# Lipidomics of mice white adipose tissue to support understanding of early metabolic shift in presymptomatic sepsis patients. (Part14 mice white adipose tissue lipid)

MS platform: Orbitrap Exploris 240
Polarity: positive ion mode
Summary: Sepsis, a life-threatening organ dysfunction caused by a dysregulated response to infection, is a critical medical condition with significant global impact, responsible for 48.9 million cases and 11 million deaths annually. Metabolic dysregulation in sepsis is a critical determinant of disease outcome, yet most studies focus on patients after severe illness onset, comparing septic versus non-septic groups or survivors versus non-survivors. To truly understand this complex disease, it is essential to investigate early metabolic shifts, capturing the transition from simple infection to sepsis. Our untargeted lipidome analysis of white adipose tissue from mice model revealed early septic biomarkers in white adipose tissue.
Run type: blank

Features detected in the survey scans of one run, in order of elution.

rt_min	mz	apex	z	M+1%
5.92	910.219	6.5e4	-	-
5.93	767.727	6.8e4	-	-
5.93	748.554	5.9e4	-	-
5.94	758.054	7.3e4	-	-
5.95	818.595	6.2e4	-	-
5.97	695.021	5.1e4	-	-
5.99	750.716	7.0e4	-	-
6.00	972.054	5.6e4	-	-
6.00	748.812	5.6e4	-	-
6.00	992.405	4.9e4	3	148
6.03	847.605	9.8e4	1	59
6.03	774.562	7.0e4	2	92
6.03	690.499	5.3e4	-	-
6.05	972.389	7.7e4	-	-
6.05	716.521	5.3e4	-	-
6.05	681.495	5.0e4	-	-
6.07	767.561	6.2e4	-	-
6.07	743.546	5.9e4	-	-
6.09	760.550	6.0e4	-	-
6.09	748.058	5.6e4	-	-
6.09	740.222	5.3e4	-	-
6.09	760.390	5.2e4	-	-
6.10	991.736	1.0e5	-	-
6.10	743.379	7.1e4	-	-
6.10	784.739	6.9e4	-	-
6.10	595.372	5.3e4	-	-
6.10	551.345	5.1e4	-	-
6.10	895.296	5.0e4	-	-
6.11	789.576	5.0e4	-	-
6.13	778.582	4.9e4	-	-
6.14	748.562	9.0e4	-	-
6.15	906.314	1.3e5	1	89
6.15	784.405	7.7e4	-	-
6.15	743.211	6.7e4	-	-
6.15	801.584	6.3e4	-	-
6.15	760.056	6.0e4	-	-
6.15	770.230	5.7e4	-	-
6.15	631.895	5.5e4	-	-
6.15	701.194	5.3e4	-	-
6.16	748.311	8.7e4	-	-
6.16	752.885	6.6e4	-	-
6.16	750.550	6.4e4	-	-
6.16	775.231	5.0e4	-	-
6.16	681.495	5.0e4	-	-
6.17	653.408	5.5e4	-	-
6.17	364.342	5.1e4	-	-
6.17	665.499	5.0e4	-	-
6.18	762.821	7.7e4	-	-
6.19	784.572	7.2e4	-	-
6.19	992.071	7.2e4	-	-
6.19	839.625	6.0e4	-	-
6.19	736.207	5.1e4	-	-
6.20	760.225	1.2e5	-	-
6.20	801.750	5.1e4	-	-
6.24	760.552	6.3e4	-	-
6.24	745.713	5.7e4	-	-
6.25	794.246	6.6e4	-	-
6.28	777.070	5.5e4	-	-
6.29	763.322	6.2e4	-	-
6.29	794.078	6.1e4	-	-
6.31	755.557	1.0e5	1	48
6.31	770.062	6.4e4	-	-
6.31	735.873	5.9e4	-	-
6.31	1010.748	5.6e4	-	-
6.31	798.263	5.4e4	-	-
6.32	794.413	6.0e4	-	-
6.32	794.580	5.8e4	-	-
6.33	786.907	6.0e4	-	-
6.35	714.214	9.8e4	1	64
6.35	1011.419	6.1e4	-	-
6.37	1011.084	8.1e4	-	-
6.37	753.058	7.1e4	-	-
6.38	745.547	6.5e4	-	-
6.39	617.467	6.0e4	-	-
6.41	777.402	7.3e4	-	-
6.43	804.086	6.3e4	-	-
6.43	787.075	5.9e4	-	-
6.46	861.832	5.4e4	-	-
6.47	769.896	6.0e4	-	-
6.47	779.737	4.9e4	-	-
6.48	745.714	6.2e4	-	-
6.48	782.083	5.3e4	-	-
6.49	763.071	7.9e4	-	-
6.49	777.580	7.0e4	-	-
6.50	978.761	6.1e4	-	-
6.53	764.542	1.6e5	1	39
6.53	780.509	7.9e4	-	-
6.53	779.571	6.4e4	-	-
6.53	473.377	5.3e4	-	-
6.54	755.388	5.8e4	-	-
6.54	720.874	5.3e4	3	97
6.56	376.396	1.0e5	-	-
6.56	779.403	6.5e4	-	-
6.56	1031.100	5.9e4	-	-
6.56	730.245	5.1e4	-	-
6.57	758.582	7.4e4	-	-
6.58	777.833	5.7e4	-	-
6.59	580.192	9.7e4	1	52
6.62	1030.432	6.7e4	-	-
6.62	762.726	4.9e4	-	-
